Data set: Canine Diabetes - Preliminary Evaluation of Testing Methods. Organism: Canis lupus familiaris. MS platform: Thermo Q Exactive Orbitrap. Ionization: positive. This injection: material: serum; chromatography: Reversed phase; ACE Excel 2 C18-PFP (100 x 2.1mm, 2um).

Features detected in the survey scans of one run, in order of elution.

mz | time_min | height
77.9985 | 6.83 | 1.6e5
143.0393 | 6.84 | 4.4e5
152.0704 | 6.84 | 2.0e5
326.1449 | 6.84 | 1.6e5
353.1964 | 6.85 | 2.5e5
191.0811 | 6.85 | 1.9e5
193.0969 | 6.85 | 1.8e5
221.0915 | 6.85 | 4.6e5
122.0963 | 6.85 | 2.8e5
251.0768 | 6.88 | 1.0e6
273.0587 | 6.88 | 6.2e5
382.1698 | 6.88 | 4.3e5
137.0456 | 6.88 | 3.7e5
210.5619 | 6.88 | 3.6e5
220.1174 | 6.88 | 3.1e5
111.0436 | 6.91 | 3.0e5
129.0548 | 6.91 | 2.9e5
88.0757 | 6.91 | 2.2e5
82.0221 | 6.92 | 3.8e5
158.9610 | 6.92 | 1.1e6
141.8066 | 6.92 | 2.2e5
212.2059 | 6.93 | 3.9e5
165.0541 | 6.93 | 2.5e5
183.0988 | 6.94 | 3.9e5
143.1064 | 6.94 | 3.3e5
88.0756 | 6.94 | 2.3e5
160.0753 | 6.95 | 2.2e5
231.1332 | 6.96 | 1.2e6
311.1228 | 6.96 | 2.7e5
155.5570 | 6.96 | 2.2e5
181.0716 | 6.98 | 1.6e5
160.0965 | 6.99 | 1.1e6
195.1124 | 7.00 | 4.8e5
233.1278 | 7.00 | 1.6e5
178.1222 | 7.00 | 4.1e5
263.0841 | 7.00 | 3.0e5
134.0444 | 7.01 | 2.2e5
77.9985 | 7.01 | 1.6e5
171.1123 | 7.02 | 3.4e5
89.5067 | 7.03 | 8.8e5
336.1067 | 7.03 | 1.8e5
312.1293 | 7.03 | 6.0e5
82.0221 | 7.03 | 4.0e5
134.0361 | 7.04 | 5.8e5
129.0548 | 7.04 | 3.5e5
111.0436 | 7.04 | 2.4e5
91.5237 | 7.04 | 1.8e5
208.1327 | 7.04 | 1.7e5
239.1482 | 7.06 | 1.0e6
261.1301 | 7.06 | 9.9e5
256.1747 | 7.06 | 7.2e5
284.2060 | 7.06 | 3.4e5
92.5222 | 7.06 | 5.3e5
136.0727 | 7.06 | 2.3e5
182.0808 | 7.07 | 3.5e5
223.1070 | 7.07 | 2.0e5
165.5414 | 7.07 | 5.5e5
145.0283 | 7.07 | 2.9e5
154.0334 | 7.07 | 2.4e5
126.0386 | 7.08 | 3.1e5
88.0757 | 7.08 | 2.6e5
113.0595 | 7.08 | 8.2e5
160.0965 | 7.10 | 1.0e6
142.0860 | 7.10 | 2.3e5
140.5518 | 7.10 | 2.3e5
194.0783 | 7.11 | 4.4e5
172.0963 | 7.11 | 4.0e5
83.5168 | 7.11 | 1.7e5
161.0627 | 7.13 | 7.8e5
178.0892 | 7.13 | 7.7e5
230.1381 | 7.13 | 3.5e5
247.1281 | 7.13 | 3.9e5
99.0138 | 7.15 | 2.9e5
77.9985 | 7.15 | 1.6e5
261.1436 | 7.16 | 4.6e5
302.1953 | 7.16 | 2.2e5
88.0756 | 7.16 | 2.2e5
255.1331 | 7.17 | 1.3e6
237.1226 | 7.17 | 5.2e5
275.1093 | 7.17 | 2.9e5
270.1540 | 7.17 | 1.6e5
231.1697 | 7.18 | 2.8e5
236.0944 | 7.19 | 6.1e5
247.1280 | 7.20 | 2.5e5
88.0756 | 7.20 | 2.2e5
102.0064 | 7.22 | 1.6e5
203.0908 | 7.23 | 1.9e5
83.5168 | 7.23 | 1.6e5
181.0831 | 7.23 | 2.1e5
298.0048 | 7.26 | 2.3e5
192.0685 | 7.27 | 1.7e5
82.0221 | 7.27 | 4.5e5
88.0756 | 7.27 | 2.5e5
83.5168 | 7.27 | 1.6e5
158.1172 | 7.28 | 2.9e5
88.0756 | 7.29 | 2.3e5
89.5066 | 7.30 | 9.8e5
127.0387 | 7.32 | 2.2e5
83.5168 | 7.32 | 1.6e5
146.9800 | 7.32 | 2.5e5
283.1743 | 7.32 | 6.9e5
82.0221 | 7.32 | 4.1e5
328.2320 | 7.32 | 2.1e5
305.1561 | 7.33 | 9.1e5
161.0644 | 7.33 | 2.0e5
77.9985 | 7.33 | 1.6e5
83.5168 | 7.34 | 1.8e5
192.1378 | 7.35 | 5.3e5
232.1536 | 7.36 | 4.8e5
79.0178 | 7.37 | 5.8e5
225.1092 | 7.37 | 1.8e5
302.1953 | 7.38 | 6.2e5
236.1275 | 7.38 | 3.7e5
89.5066 | 7.39 | 1.0e6
82.0221 | 7.39 | 5.1e5
195.0647 | 7.40 | 2.1e5
88.0756 | 7.41 | 2.4e5
258.1692 | 7.41 | 3.0e5
367.1490 | 7.42 | 3.4e5
88.0232 | 7.42 | 1.8e5
180.5192 | 7.43 | 2.3e5
160.0753 | 7.43 | 2.1e5
262.0137 | 7.43 | 2.1e5
189.5247 | 7.43 | 1.9e5
201.0327 | 7.43 | 1.9e5
143.0728 | 7.43 | 5.6e5
100.0288 | 7.43 | 3.5e5
77.9985 | 7.43 | 1.7e5
224.0675 | 7.44 | 6.3e5
144.0805 | 7.44 | 5.7e5
82.0221 | 7.44 | 4.5e5
83.5169 | 7.44 | 1.8e5
232.1536 | 7.44 | 8.5e5
314.1799 | 7.44 | 2.7e5
319.1354 | 7.45 | 2.0e5
231.1697 | 7.46 | 2.0e5
89.5066 | 7.46 | 1.1e6
132.0806 | 7.46 | 4.0e5
223.1070 | 7.46 | 2.3e5
307.9768 | 7.46 | 1.9e5
136.1118 | 7.47 | 2.5e5
152.0702 | 7.47 | 1.7e5
83.5168 | 7.47 | 1.8e5
82.0221 | 7.47 | 4.5e5
140.5280 | 7.47 | 2.8e5
152.0359 | 7.48 | 1.1e6
206.0442 | 7.48 | 1.9e5
232.1172 | 7.48 | 1.8e5
111.5218 | 7.48 | 1.6e5
83.5168 | 7.48 | 1.9e5
204.1225 | 7.49 | 2.8e5
102.0058 | 7.49 | 1.9e5
146.0597 | 7.50 | 1.2e6
207.1123 | 7.50 | 3.4e5
102.0607 | 7.50 | 2.0e5
77.9985 | 7.51 | 1.7e5
83.5168 | 7.51 | 1.8e5
243.1821 | 7.51 | 2.8e5
194.1746 | 7.51 | 2.5e5
183.1124 | 7.52 | 2.4e5
131.1064 | 7.52 | 2.3e5
145.0349 | 7.52 | 1.3e6
197.1279 | 7.52 | 4.5e5
327.2002 | 7.53 | 4.3e5
413.1404 | 7.53 | 1.8e5
349.1821 | 7.53 | 6.1e5
88.0756 | 7.55 | 2.3e5
89.5066 | 7.56 | 1.1e6
109.5214 | 7.56 | 2.0e5
230.1492 | 7.56 | 1.6e5
128.0488 | 7.57 | 2.1e5
172.1020 | 7.57 | 2.0e5
224.0910 | 7.58 | 4.0e5
130.5088 | 7.58 | 1.7e5
73.0648 | 7.58 | 2.2e5
166.1434 | 7.58 | 2.1e5
117.0908 | 7.58 | 2.0e5
83.5168 | 7.59 | 2.0e5
135.0620 | 7.59 | 1.9e5
183.1124 | 7.60 | 4.9e5
82.0221 | 7.60 | 5.0e5
83.5168 | 7.60 | 1.8e5
88.0756 | 7.61 | 2.3e5
140.0679 | 7.61 | 1.3e6
170.0809 | 7.61 | 3.5e5
77.9985 | 7.61 | 1.6e5
232.1169 | 7.62 | 2.8e5
84.0636 | 7.62 | 6.7e5
79.0178 | 7.62 | 6.6e5
261.1220 | 7.62 | 4.1e5
193.0993 | 7.62 | 1.9e5
108.5362 | 7.62 | 1.6e5
147.0657 | 7.63 | 3.3e5
292.0670 | 7.63 | 2.2e5
147.0990 | 7.63 | 1.6e5
142.0647 | 7.63 | 2.3e5
164.5609 | 7.63 | 2.2e5
281.1130 | 7.63 | 1.7e5
651.2211 | 7.63 | 1.7e5
75.0297 | 7.63 | 1.7e5
289.0488 | 7.63 | 1.2e6
144.0806 | 7.63 | 1.1e6
143.0722 | 7.63 | 8.4e5
162.1099 | 7.63 | 6.1e5
115.0531 | 7.63 | 5.7e5
190.0838 | 7.63 | 5.3e5
170.0601 | 7.63 | 4.8e5
142.5389 | 7.63 | 3.5e5
151.0346 | 7.63 | 3.2e5
77.0381 | 7.63 | 2.5e5
163.0944 | 7.63 | 2.3e5
415.2225 | 7.63 | 2.1e5
305.0202 | 7.63 | 1.9e5
153.0537 | 7.63 | 1.8e5
160.0755 | 7.64 | 1.2e6
118.0648 | 7.64 | 1.1e6
74.0235 | 7.64 | 8.4e5
243.0528 | 7.64 | 7.1e5
204.7904 | 7.64 | 6.0e5
221.0921 | 7.64 | 5.5e5
134.0928 | 7.64 | 3.0e5
237.0861 | 7.64 | 2.5e5
219.0749 | 7.64 | 1.7e5
119.0713 | 7.64 | 1.7e5
346.1539 | 7.64 | 1.7e5
187.8005 | 7.64 | 1.6e5
163.0519 | 7.64 | 9.9e5
205.4009 | 7.64 | 4.7e5
224.0701 | 7.64 | 3.4e5
447.1321 | 7.64 | 3.3e5
249.0597 | 7.64 | 2.9e5
158.0594 | 7.64 | 2.2e5
206.1814 | 7.64 | 2.1e5
157.0757 | 7.64 | 3.1e5
204.0903 | 7.64 | 3.1e5
88.0232 | 7.64 | 2.7e5
203.0823 | 7.64 | 2.6e5
147.0305 | 7.64 | 1.9e5
79.0177 | 7.65 | 7.3e5
151.5441 | 7.65 | 5.4e5
205.4093 | 7.65 | 3.3e5
84.0444 | 7.65 | 1.9e5
217.0960 | 7.65 | 7.6e5
113.0353 | 7.65 | 3.0e5
163.5541 | 7.65 | 1.6e5
358.2057 | 7.65 | 2.4e5
363.1616 | 7.65 | 1.6e5
111.5406 | 7.66 | 9.8e5
138.0546 | 7.66 | 5.7e5
120.0442 | 7.66 | 5.0e5
84.9594 | 7.66 | 2.6e5
101.5276 | 7.66 | 1.8e5
89.5065 | 7.66 | 1.1e6
83.5168 | 7.66 | 1.7e5
90.5066 | 7.66 | 1.6e5
82.0220 | 7.66 | 4.2e5
249.0892 | 7.67 | 2.2e5
215.1247 | 7.67 | 3.0e5
98.9841 | 7.67 | 2.2e5
83.5168 | 7.68 | 2.0e5
95.0438 | 7.68 | 1.8e5
124.0755 | 7.68 | 2.9e5
155.5281 | 7.69 | 1.8e5
264.1416 | 7.70 | 2.6e5
102.0058 | 7.70 | 1.9e5
226.1045 | 7.70 | 1.6e5
261.1225 | 7.70 | 8.1e5
185.1280 | 7.70 | 3.8e5
393.2081 | 7.70 | 4.6e5
371.2266 | 7.70 | 3.1e5
243.1821 | 7.70 | 2.5e5
83.5168 | 7.70 | 1.8e5
77.9985 | 7.70 | 1.7e5
88.0756 | 7.72 | 2.5e5
98.9842 | 7.73 | 2.4e5
83.5168 | 7.73 | 1.9e5
82.5371 | 7.73 | 5.3e5
174.1120 | 7.74 | 6.6e5
111.1166 | 7.74 | 2.1e5
89.5066 | 7.74 | 1.2e6
251.1018 | 7.75 | 1.8e5
77.9985 | 7.75 | 1.6e5
295.1280 | 7.76 | 1.0e6
82.0221 | 7.76 | 5.3e5
83.5168 | 7.76 | 1.9e5
79.0178 | 7.76 | 4.4e5
102.0061 | 7.77 | 2.3e5
129.0908 | 7.77 | 1.7e5
138.0911 | 7.77 | 1.2e6
83.5168 | 7.78 | 1.8e5
83.5168 | 7.79 | 1.9e5
171.9925 | 7.80 | 6.2e5
99.0138 | 7.80 | 2.8e5
88.0756 | 7.80 | 2.3e5
79.0178 | 7.81 | 4.8e5
287.1599 | 7.81 | 2.1e5
89.5066 | 7.81 | 1.1e6
228.0623 | 7.81 | 2.6e5
158.0960 | 7.81 | 6.5e5
82.0221 | 7.81 | 5.3e5
221.1692 | 7.81 | 1.8e5
83.5168 | 7.82 | 2.0e5
175.1073 | 7.82 | 3.7e5
132.1016 | 7.82 | 3.3e5
250.0525 | 7.82 | 2.4e5
402.2323 | 7.82 | 1.9e5
173.0298 | 7.84 | 5.3e5
244.1536 | 7.84 | 2.8e5
127.0752 | 7.85 | 2.1e5
88.0756 | 7.85 | 2.3e5
432.2794 | 7.85 | 1.2e6
216.1013 | 7.85 | 9.4e5
415.2527 | 7.85 | 2.2e5
437.2347 | 7.86 | 3.2e5
141.0438 | 7.86 | 1.9e5
82.0220 | 7.86 | 4.8e5
267.1195 | 7.86 | 2.5e5
185.1280 | 7.87 | 3.5e5
209.0780 | 7.87 | 2.8e5
169.0856 | 7.87 | 2.4e5
79.0178 | 7.88 | 4.5e5
83.5168 | 7.88 | 2.0e5
204.0650 | 7.88 | 5.5e5
190.1434 | 7.88 | 3.9e5
97.5144 | 7.88 | 3.5e5
82.0220 | 7.88 | 5.3e5
160.0965 | 7.88 | 2.4e5
168.5618 | 7.89 | 2.1e5
77.9985 | 7.89 | 1.7e5
88.0756 | 7.89 | 2.4e5
159.5563 | 7.89 | 1.7e5
74.0600 | 7.89 | 3.1e5
70.0124 | 7.90 | 1.1e6
90.5067 | 7.90 | 1.8e5
82.0220 | 7.92 | 5.6e5
88.0756 | 7.92 | 2.6e5
208.0598 | 7.92 | 7.4e5
97.9913 | 7.92 | 5.2e5
164.5336 | 7.92 | 2.9e5
245.1852 | 7.93 | 3.7e5
90.5065 | 7.93 | 1.7e5
216.1377 | 7.94 | 8.7e5
82.0221 | 7.94 | 5.3e5
88.0756 | 7.94 | 2.3e5
95.0438 | 7.95 | 2.1e5
265.1175 | 7.95 | 3.8e5
102.0625 | 7.95 | 1.8e5
89.5066 | 7.96 | 1.2e6
83.5168 | 7.96 | 2.5e5
192.1048 | 7.97 | 4.6e5
88.0756 | 7.97 | 2.4e5
305.0945 | 7.98 | 1.1e6
188.0701 | 7.98 | 3.0e5
90.5067 | 7.98 | 1.8e5
95.0444 | 7.98 | 1.7e5
285.0991 | 7.98 | 1.6e5
102.0062 | 7.98 | 2.3e5
263.1019 | 7.99 | 1.3e6
476.3056 | 7.99 | 8.2e5
82.0221 | 7.99 | 5.3e5
481.2609 | 7.99 | 1.9e5
89.5066 | 7.99 | 1.2e6
74.0600 | 7.99 | 3.1e5
377.1444 | 7.99 | 2.9e5
321.0895 | 7.99 | 2.2e5
77.9985 | 7.99 | 1.7e5
88.0756 | 8.00 | 2.3e5
83.5168 | 8.00 | 2.1e5
136.1118 | 8.01 | 1.6e5
89.5066 | 8.01 | 1.3e6
155.1174 | 8.01 | 3.7e5
267.1197 | 8.02 | 2.2e5
88.0756 | 8.03 | 2.5e5
82.0221 | 8.03 | 5.4e5
181.0854 | 8.03 | 2.2e5
228.1011 | 8.04 | 2.5e5
89.5066 | 8.05 | 1.2e6
156.1016 | 8.05 | 2.8e5
147.5595 | 8.05 | 3.2e5
132.1016 | 8.05 | 1.8e5
128.1067 | 8.05 | 6.0e5
149.0230 | 8.07 | 2.8e5
88.0756 | 8.07 | 2.6e5
91.0242 | 8.07 | 2.7e5
246.1229 | 8.08 | 2.9e5
83.5168 | 8.08 | 2.1e5
79.0178 | 8.09 | 3.8e5
90.5067 | 8.09 | 1.8e5
89.5066 | 8.09 | 1.2e6
82.0221 | 8.09 | 5.4e5
275.1380 | 8.09 | 2.5e5
160.0965 | 8.10 | 6.8e5
140.5517 | 8.10 | 3.5e5
114.0912 | 8.10 | 2.9e5
161.0651 | 8.10 | 1.9e5
520.3318 | 8.10 | 7.0e5
525.2869 | 8.10 | 1.6e5
146.0929 | 8.11 | 4.3e5
79.0178 | 8.11 | 4.5e5
169.0517 | 8.11 | 1.7e5
